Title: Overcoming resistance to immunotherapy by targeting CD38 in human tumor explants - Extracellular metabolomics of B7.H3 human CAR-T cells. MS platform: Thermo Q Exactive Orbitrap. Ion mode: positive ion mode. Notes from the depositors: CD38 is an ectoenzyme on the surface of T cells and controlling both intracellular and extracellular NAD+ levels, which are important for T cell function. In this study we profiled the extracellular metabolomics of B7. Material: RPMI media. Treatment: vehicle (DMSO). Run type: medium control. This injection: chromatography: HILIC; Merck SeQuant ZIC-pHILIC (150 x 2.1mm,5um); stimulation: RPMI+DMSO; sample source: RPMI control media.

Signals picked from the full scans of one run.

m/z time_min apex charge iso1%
132.112 5.95 1.0e6 - -
118.052 5.97 1.6e6 - -
132.116 5.97 6.7e5 - -
216.058 5.97 6.3e5 - -
118.098 5.97 6.1e5 - -
416.260 5.97 5.1e5 - -
132.119 5.99 1.4e6 - -
80.050 5.99 1.1e6 - -
118.101 5.99 9.3e5 - -
115.076 5.99 8.1e5 - -
82.065 5.99 7.4e5 - -
288.192 5.99 5.8e5 - -
176.066 6.01 2.8e6 - -
257.147 6.01 2.2e6 - -
87.094 6.01 1.1e6 - -
156.042 6.01 1.0e6 - -
217.082 6.01 9.0e5 - -
119.083 6.03 2.8e6 - -
132.143 6.03 2.7e6 - -
133.108 6.03 2.0e6 - -
326.192 6.03 3.7e5 - -
132.060 6.07 1.3e6 - -
132.114 6.07 9.6e5 - -
118.096 6.07 7.8e5 - -
86.101 6.07 6.3e5 - -
118.093 6.09 1.7e6 - -
118.094 6.09 1.3e6 - -
86.100 6.09 6.4e5 - -
86.100 6.11 1.9e6 - -
86.094 6.11 1.1e6 - -
176.140 6.11 1.0e6 - -
225.087 6.11 8.0e5 - -
291.203 6.11 6.1e5 - -
126.066 6.11 4.5e5 - -
203.055 6.12 4.7e5 - -
134.035 6.14 1.7e6 - -
248.149 6.14 1.0e6 - -
181.097 6.14 3.8e5 - -
140.068 6.16 3.2e6 - -
276.108 6.16 6.6e5 - -
90.066 6.18 7.4e5 - -
207.103 6.18 5.0e5 - -
228.098 6.18 4.9e5 - -
119.093 6.20 4.6e5 - -
173.056 6.22 2.1e6 - -
322.107 6.22 9.1e5 - -
119.084 6.22 8.9e5 - -
190.078 6.24 1.0e6 - -
377.146 6.24 7.1e5 - -
337.162 6.24 4.9e5 - -
133.037 6.26 5.5e5 - -
160.076 6.26 5.3e5 - -
206.095 6.28 1.0e6 - -
142.065 6.28 6.6e5 - -
133.027 6.28 5.6e5 - -
273.160 6.28 5.3e5 - -
150.077 6.28 5.2e5 - -
155.069 6.30 2.2e6 - -
170.060 6.30 2.1e6 - -
143.073 6.30 1.3e6 - -
115.054 6.30 6.6e5 - -
239.086 6.30 5.7e5 - -
150.068 6.30 5.4e5 - -
157.072 6.30 4.1e5 - -
74.024 6.30 4.0e5 - -
123.040 6.30 3.8e5 - -
87.026 6.32 2.1e6 - -
208.118 6.32 2.0e6 1 12
150.051 6.32 1.8e6 - -
114.066 6.32 1.2e6 - -
150.109 6.32 8.0e5 - -
189.068 6.32 7.2e5 - -
150.038 6.32 6.0e5 - -
388.190 6.32 4.8e5 - -
195.077 6.32 4.3e5 - -
227.079 6.34 1.6e6 1 15
409.187 6.34 1.6e6 1 23
134.031 6.34 8.4e5 - -
117.057 6.34 7.4e5 - -
115.021 6.34 5.4e5 - -
142.123 6.34 4.1e5 - -
132.081 6.35 2.8e6 1 13
109.063 6.35 2.8e6 - -
249.061 6.35 1.5e6 - -
194.023 6.35 1.2e6 - -
130.065 6.35 1.1e6 - -
160.108 6.35 8.2e5 - -
218.121 6.35 7.4e5 - -
205.082 6.35 7.2e5 - -
243.053 6.35 7.2e5 - -
140.044 6.35 6.9e5 - -
157.097 6.35 5.9e5 - -
183.077 6.35 5.8e5 - -
160.095 6.35 5.4e5 - -
188.082 6.35 5.0e5 - -
249.108 6.35 4.5e5 - -
142.098 6.37 3.0e6 1 9
158.068 6.37 2.2e6 - -
184.108 6.37 2.1e6 - -
105.037 6.37 9.6e5 - -
